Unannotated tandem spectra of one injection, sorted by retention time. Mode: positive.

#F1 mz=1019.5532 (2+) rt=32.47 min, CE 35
tall (33-100%): 853.578 953.625 1594.873 1002.304 862.109
medium (8-33%): 796.047 1992.001 798.049 844.758 944.755 1123.696 444.314 1481.817 640.513 1279.785 897.211
short (0-8%): 915.715 1971.984 1596.021 898.687 1994.793 1975.016

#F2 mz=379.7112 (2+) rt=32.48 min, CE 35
tall (33-100%): 371.170 515.417 654.440 244.121
medium (8-33%): 370.076 361.838 494.385 362.741 226.054 321.434 263.193 655.438 401.387 288.321 495.480 567.217 516.482
short (0-8%): 175.152 216.051 471.276 341.581 513.392

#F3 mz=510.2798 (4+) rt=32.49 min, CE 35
tall (33-100%): 636.578
medium (8-33%): 630.605
short (0-8%): 598.898 796.758 1950.412 502.001 796.005

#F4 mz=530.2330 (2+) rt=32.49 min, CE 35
tall (33-100%): 912.442 472.308 521.380 799.297 859.381
medium (8-33%): 913.539 430.274 481.367 472.940 860.473 389.245
short (0-8%): 442.778 463.408 726.378 518.271 200.941 512.239 894.563 772.381 761.631 671.243 381.361

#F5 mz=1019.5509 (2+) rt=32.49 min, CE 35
tall (33-100%): 1951.299 953.820 853.476
medium (8-33%): 1594.939 854.139 862.298 1002.822 798.304 1595.955 1002.137 796.689
short (0-8%): 944.871 444.380 796.039 1980.705 1984.361 910.457 1279.818 640.848 897.194 1912.494 1992.398

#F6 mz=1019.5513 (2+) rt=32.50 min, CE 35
tall (33-100%): 853.525 1957.208 953.603 1594.817 1002.257 862.167
medium (8-33%): 796.143 798.058 1965.421 444.351 1123.687 640.491 1279.778 1946.299 954.339 944.753 1481.779 1960.244
short (0-8%): 1988.786 1972.324 1595.804 846.689

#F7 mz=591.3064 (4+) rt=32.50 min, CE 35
tall (33-100%): 744.458 738.420 728.524 734.454
medium (8-33%): 672.446 722.376 551.091 1985.748 690.441 1965.067 1971.608 537.553 1810.402 706.581 732.411 530.060 542.160 662.435 684.310 1924.677 716.488 680.303

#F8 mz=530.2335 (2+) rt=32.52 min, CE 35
tall (33-100%): 912.429 472.439 859.403 521.535 799.379
medium (8-33%): 913.426 430.309 481.321 671.275 761.453
short (0-8%): 518.456 894.455 389.362 726.446 860.419 201.012 442.898 381.358 800.417 772.357 463.373 555.312

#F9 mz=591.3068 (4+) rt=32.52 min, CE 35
tall (33-100%): 744.494 738.438
medium (8-33%): 728.490 734.609 1947.340 672.484 732.414 722.406 1945.359 546.601 551.152 733.996 537.599 1987.785 1995.090 690.515 680.334 530.113
short (0-8%): 1989.409 1992.648 706.321 578.478

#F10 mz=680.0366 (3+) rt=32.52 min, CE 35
tall (33-100%): 954.270 636.712 798.739 897.742 796.456
medium (8-33%): 630.688 862.529 955.319 854.284 1966.688 627.187 797.074 797.898 669.038 853.316 863.228 888.691 799.691 444.315 531.410
short (0-8%): 591.461 598.835

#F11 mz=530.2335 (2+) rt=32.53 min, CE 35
tall (33-100%): 912.421 472.495 859.373 521.589 799.352
medium (8-33%): 913.462 481.473 860.427 800.387 430.286 200.969 442.767 671.255 761.369
short (0-8%): 463.276 389.269 261.093 381.392 726.396 443.466 894.480 518.364

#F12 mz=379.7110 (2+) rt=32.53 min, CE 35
tall (33-100%): 370.117 371.095 494.402 321.473 515.433 263.197
medium (8-33%): 495.405 654.506 226.085 244.119 513.323 355.885 361.991 362.749 514.370 305.368
short (0-8%): 361.125 264.219 401.423 288.339 312.694 476.380

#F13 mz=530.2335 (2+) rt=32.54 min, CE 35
tall (33-100%): 912.418 472.429 859.383 521.497 799.382
medium (8-33%): 913.545 430.287 860.451 481.425 761.524 726.498 381.351 442.811 201.027 800.370
short (0-8%): 772.505 389.346 463.314 671.266 518.255 173.071 894.534

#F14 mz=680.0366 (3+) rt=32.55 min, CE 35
tall (33-100%): 798.606 636.730 954.126 954.842 796.435 630.564 897.492
medium (8-33%): 1996.278 862.513 854.264 797.230 627.262 898.323 799.685 853.307 668.851 531.427 631.174 888.746 569.448 444.285 863.291

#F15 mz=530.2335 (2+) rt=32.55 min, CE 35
tall (33-100%): 912.460 859.407 472.403 521.408
medium (8-33%): 799.352 913.433 481.524 430.409 800.404 860.446 772.493 389.336 201.062 261.202
short (0-8%): 761.566 442.871 381.431 518.412 463.243 671.182 762.526 512.595

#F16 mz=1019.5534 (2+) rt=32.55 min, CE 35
tall (33-100%): 854.181 954.266 1888.109 1595.892 1975.682 862.279 853.464 1594.859 1002.474 953.581
medium (8-33%): 798.377 796.402 1003.362 1596.976 444.179 863.056 844.895 797.268 897.536 640.499 1940.203 945.552

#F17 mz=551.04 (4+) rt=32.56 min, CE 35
tall (33-100%): 690.391 684.379 1966.091
medium (8-33%): 542.074 537.697 672.380 678.292 530.127 1970.868 1983.166 646.658 652.486
short (0-8%): 680.906 877.343 1904.906 640.597 1946.089 1976.189 1979.652 662.630 868.178 653.193

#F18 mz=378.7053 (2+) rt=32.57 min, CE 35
tall (33-100%): 494.331 370.016 321.328 263.180
medium (8-33%): 513.324 495.304 355.787 305.318 226.127 312.641 361.010 476.468 609.469
short (0-8%): 370.799 251.082 339.345 477.418 264.215 514.238 244.208 400.291 209.183

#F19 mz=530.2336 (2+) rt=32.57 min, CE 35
tall (33-100%): 912.397 472.475 859.367 799.358 521.440 913.423
medium (8-33%): 481.450 430.492 860.495 726.368 800.346 671.283 761.492 512.509
short (0-8%): 442.870 200.972 381.390 261.256 463.524 389.242 772.347 914.466

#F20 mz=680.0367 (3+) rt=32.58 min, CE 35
tall (33-100%): 954.271 636.673 798.686 796.859 897.812
medium (8-33%): 630.726 797.947 862.539 853.927 955.184 796.219 627.282 1947.416 863.276 569.232 1999.181 531.535 444.282 888.522 799.641 787.408
short (0-8%): 955.810

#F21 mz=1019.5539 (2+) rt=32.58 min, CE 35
tall (33-100%): 853.886 953.936 1595.846 1002.481
medium (8-33%): 1964.643 798.500 954.713 1998.000 1990.232 1594.917 862.738 1003.167 854.616 1950.689 862.083 1596.873 796.627 1915.253 945.005 1995.993 444.319 1994.070

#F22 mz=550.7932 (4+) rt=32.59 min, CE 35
tall (33-100%): 690.355 684.415
medium (8-33%): 678.439 537.619 542.029 672.344 652.677 530.110 1976.547 662.411 1950.523
short (0-8%): 1988.659 877.319 666.462 646.566 1972.654 1932.854 1901.234 1987.409 533.322 1980.287 640.611

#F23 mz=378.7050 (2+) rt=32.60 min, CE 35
tall (33-100%): 494.378 263.147 321.340 370.376 369.748
medium (8-33%): 513.334 355.760 305.248 226.135 495.393 361.061 312.810 476.397
short (0-8%): 251.171 609.499 244.146 477.428 339.274 400.279 466.450 209.116 346.905

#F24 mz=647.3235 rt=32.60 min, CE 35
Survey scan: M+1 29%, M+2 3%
tall (33-100%): 459.323 482.224 500.243 629.375
medium (8-33%): 464.379
short (0-8%): 611.380 441.378 387.175 446.233

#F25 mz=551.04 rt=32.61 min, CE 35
tall (33-100%): 537.617 542.058 530.028
medium (8-33%): 533.061 509.263 538.834
short (0-8%): 525.784 513.412 541.056 518.020 531.860 514.304 501.776 539.605 485.592 444.391 316.394 530.870 544.120 497.000 544.845

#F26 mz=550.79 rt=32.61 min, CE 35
tall (33-100%): 537.525 529.923 541.940
medium (8-33%): 533.222 525.755
short (0-8%): 506.598 501.042 543.028 508.906 444.412 530.639 538.822 316.110 521.205 531.352 540.570 535.456 527.688 544.368 539.464

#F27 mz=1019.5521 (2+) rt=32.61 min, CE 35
tall (33-100%): 853.835 953.950 1595.911 1002.481 862.719
medium (8-33%): 796.381 1594.853 954.673 1003.279 798.684 1597.002 854.657 862.070 845.013 444.307 1969.537 944.979 1980.523 1123.626
short (0-8%): 798.000 797.200 1124.710

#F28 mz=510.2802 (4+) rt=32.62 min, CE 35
tall (33-100%): 636.384
medium (8-33%): 630.405 796.384
short (0-8%): 598.703 501.805 627.032 532.663 674.708 638.021

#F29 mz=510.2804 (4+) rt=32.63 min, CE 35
tall (33-100%): 636.321
medium (8-33%): 630.310 796.250
short (0-8%): 598.619 626.964 1953.773 1983.398 501.690 1938.258

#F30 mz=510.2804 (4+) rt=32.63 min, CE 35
tall (33-100%): 636.485
medium (8-33%): 630.756
short (0-8%): 598.705 796.304 630.139 635.853 532.686 501.746 592.847

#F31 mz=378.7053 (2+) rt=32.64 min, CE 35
tall (33-100%): 494.378 263.164 321.364 370.417 369.811
medium (8-33%): 513.278 495.419 226.066 355.809 305.212 361.143 476.413 312.718
short (0-8%): 477.461 609.344 251.243 339.350 514.439 264.131 466.457 400.291 244.069

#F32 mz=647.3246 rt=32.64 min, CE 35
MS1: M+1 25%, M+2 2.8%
tall (33-100%): 459.305 482.284 500.218 629.460
medium (8-33%): 464.286
short (0-8%): 611.276 387.192 441.345 446.190 369.228

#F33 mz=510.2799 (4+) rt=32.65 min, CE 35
tall (33-100%): 636.371
medium (8-33%): 630.430 598.701 796.339
short (0-8%): 1977.273 532.749 627.081 501.696 1991.024 1992.263

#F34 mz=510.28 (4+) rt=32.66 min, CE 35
tall (33-100%): 636.237
medium (8-33%): 630.332 598.605
short (0-8%): 796.018 1968.932 796.635 626.925 501.839 852.722 1996.189 674.566 637.558

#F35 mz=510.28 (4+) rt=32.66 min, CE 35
tall (33-100%): 636.445
medium (8-33%): 630.529 598.724
short (0-8%): 1991.872 796.057 796.797 1989.801 501.991 1879.081 627.081 532.549

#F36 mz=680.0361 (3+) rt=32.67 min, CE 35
tall (33-100%): 954.320 798.267 953.582 636.258 897.295 630.423 796.656 853.747
medium (8-33%): 796.054 862.734 627.053 569.251 1933.259 444.289 862.056 531.402 787.198 636.954 888.270 1975.612 854.713 640.631

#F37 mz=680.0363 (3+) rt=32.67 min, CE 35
tall (33-100%): 953.859 798.247 636.291 897.306 796.042 862.326 1964.868
medium (8-33%): 630.300 853.759 796.667 1967.137 1917.498 852.878 888.256 787.236 668.592 626.997 1999.447 640.718 444.339 531.340 1912.999

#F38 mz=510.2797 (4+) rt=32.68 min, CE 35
tall (33-100%): 636.424
medium (8-33%): 1997.080 630.466 598.667
short (0-8%): 796.227 627.034 1971.361 1923.456

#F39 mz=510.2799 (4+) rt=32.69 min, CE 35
tall (33-100%): 636.321
medium (8-33%): 630.314 796.243 598.591
short (0-8%): 501.824 1965.887 637.259 1907.375 532.510 1917.930 569.075

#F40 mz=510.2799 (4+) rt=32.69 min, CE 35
tall (33-100%): 636.450
medium (8-33%): 796.358 630.252 598.744
short (0-8%): 630.958 1963.431 1970.783 627.041 501.908 674.596

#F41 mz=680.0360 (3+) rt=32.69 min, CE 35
tall (33-100%): 953.819 796.309 636.388 897.347 798.071 798.795
medium (8-33%): 862.276 630.439 853.769 954.675 569.142 626.874 852.884 888.779 444.308 797.129 531.251
short (0-8%): 668.625 1966.525 1990.193 898.190 863.119

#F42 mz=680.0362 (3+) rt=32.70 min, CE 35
tall (33-100%): 953.828 798.255 636.273 796.262 862.277
medium (8-33%): 896.964 1992.739 630.355 888.343 897.733 853.826 627.028 1971.086 1986.498 531.198 444.288 668.667 1917.605 852.707 640.476 569.203
short (0-8%): 787.694

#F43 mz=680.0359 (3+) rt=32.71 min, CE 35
tall (33-100%): 953.892 798.283 796.313 636.439 897.319
medium (8-33%): 954.707 862.405 630.306 853.848 627.144 668.679 1947.095 852.993 898.169 531.313 888.689 787.232 797.185 444.268
short (0-8%): 799.153 1986.574 316.198

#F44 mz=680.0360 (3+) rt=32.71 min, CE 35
tall (33-100%): 953.892 798.213 636.317 897.299 796.052 862.276
medium (8-33%): 630.398 796.669 1997.655 853.867 626.883 787.152 668.666 444.279 853.038 1982.316 888.033 1992.365
short (0-8%): 569.048 531.327 640.465 1951.544

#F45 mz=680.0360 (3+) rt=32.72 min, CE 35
tall (33-100%): 953.856 798.262 636.427 796.361 897.320 630.590 954.801
medium (8-33%): 862.313 1993.212 853.766 627.007 898.293 852.866 799.096 668.727 1942.498 797.389 787.267 569.096 1958.863 444.316 531.331

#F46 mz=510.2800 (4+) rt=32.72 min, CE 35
tall (33-100%): 636.527
medium (8-33%): 796.411
short (0-8%): 630.225 598.776 630.841 1992.180 501.938 635.871 797.351

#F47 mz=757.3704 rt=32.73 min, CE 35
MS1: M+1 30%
tall (33-100%): 524.345 739.391 638.352 494.344 740.340 573.395
medium (8-33%): 620.347 506.277 722.501 411.316 695.534 670.537 496.362
short (0-8%): 495.460 340.228 454.301 437.335 621.373 476.212 721.506 603.270 704.546

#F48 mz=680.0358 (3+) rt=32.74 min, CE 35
tall (33-100%): 953.872 636.468 796.272 798.821 798.041 954.791 862.368 630.503
medium (8-33%): 897.696 853.860 627.235 897.014 787.307 1983.884 797.351 888.353 898.318 852.824 1959.545 316.240 1966.360 1975.651

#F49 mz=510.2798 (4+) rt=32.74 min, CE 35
tall (33-100%): 636.539
medium (8-33%): 630.463
short (0-8%): 796.287 598.643 635.884 1982.134 502.002 626.918 631.264 674.763

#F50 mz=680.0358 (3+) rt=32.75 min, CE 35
tall (33-100%): 953.867 798.347 636.594 796.312 954.794 897.402 630.468 862.785
medium (8-33%): 799.264 853.812 797.303 627.197 444.339 862.049 898.300 631.245 787.346 852.935 888.786 569.138 888.034 668.783

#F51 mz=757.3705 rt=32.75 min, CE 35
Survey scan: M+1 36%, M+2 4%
tall (33-100%): 524.326 739.353 638.348 494.350 573.403 740.395
medium (8-33%): 620.348 506.347 722.374 695.374 411.309 621.416 495.336 670.490 454.294 476.371
short (0-8%): 641.536 496.387 393.356 721.426 466.365 437.336

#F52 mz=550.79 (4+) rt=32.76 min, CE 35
tall (33-100%): 690.263 684.259 537.579
medium (8-33%): 678.361 529.930 1974.915 672.327 542.056 662.294 1966.758 646.527
short (0-8%): 1917.484 652.484 877.336 533.021 679.880 538.516 1987.751 1994.387 640.563 1983.383 666.282

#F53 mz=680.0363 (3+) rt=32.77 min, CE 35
tall (33-100%): 953.829 636.456 798.282 796.333 897.291 954.658 862.236 1971.866
medium (8-33%): 853.758 630.286 799.193 1985.926 626.978 888.272 898.204 1998.438 631.058 444.372 863.114 797.249 787.277 569.296

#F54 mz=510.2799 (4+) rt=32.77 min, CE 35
tall (33-100%): 636.484
medium (8-33%): 630.555 598.793 1957.960
short (0-8%): 796.260 501.730 797.118

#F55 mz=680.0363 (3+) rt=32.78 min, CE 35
tall (33-100%): 953.864 636.524 798.712 954.803 797.956 897.804 796.744 862.385
medium (8-33%): 853.805 796.040 630.710 897.044 626.994 888.951 863.262 444.325 630.097 1951.468 569.184 531.444 852.857 741.728

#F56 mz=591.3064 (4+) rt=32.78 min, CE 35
tall (33-100%): 744.407 738.376 728.316
medium (8-33%): 734.316 722.369 1900.176 551.053 1891.229 672.405 578.043 546.630 680.161 732.279 706.481 690.366 537.536 684.168 1997.234 530.087 1948.684
short (0-8%): 662.231 1894.786

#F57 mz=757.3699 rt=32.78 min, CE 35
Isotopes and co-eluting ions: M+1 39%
tall (33-100%): 524.322 638.345 739.391 494.330 740.461 573.363
medium (8-33%): 506.271 620.397 722.464 695.347 411.265 621.382 495.348 496.331 555.318 340.366
short (0-8%): 382.344 476.452 721.668 670.519 324.212 704.368

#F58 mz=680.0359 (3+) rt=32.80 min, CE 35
tall (33-100%): 953.910 798.291 636.587 796.325 630.564 897.355
medium (8-33%): 954.679 627.141 862.735 799.074 888.281 955.331 668.719 862.076 1980.716 797.363 531.303 853.807 1992.363 444.268 898.170 852.927

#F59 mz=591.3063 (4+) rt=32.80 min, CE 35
tall (33-100%): 744.380 738.335 734.316
medium (8-33%): 728.242 672.277 732.318 537.386 546.623 722.330 684.082 529.971 551.074 1930.624 1992.624
short (0-8%): 1982.815 706.355 690.265 680.282 728.996 662.350 716.304 578.341

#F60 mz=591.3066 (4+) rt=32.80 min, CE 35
tall (33-100%): 744.302 738.305 728.301
medium (8-33%): 734.266 672.314 1994.036 732.425 722.279 690.216 662.227 706.443 684.281 537.446 716.385 546.561 550.896 1932.397
short (0-8%): 1954.769 700.537 680.126 578.133 542.129

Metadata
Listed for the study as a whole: food metagenome, blank sample
Mass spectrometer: LTQ-FT (Thermo Fisher Scientific)
This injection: organism: food metagenome; food: Yogurt
Dataset: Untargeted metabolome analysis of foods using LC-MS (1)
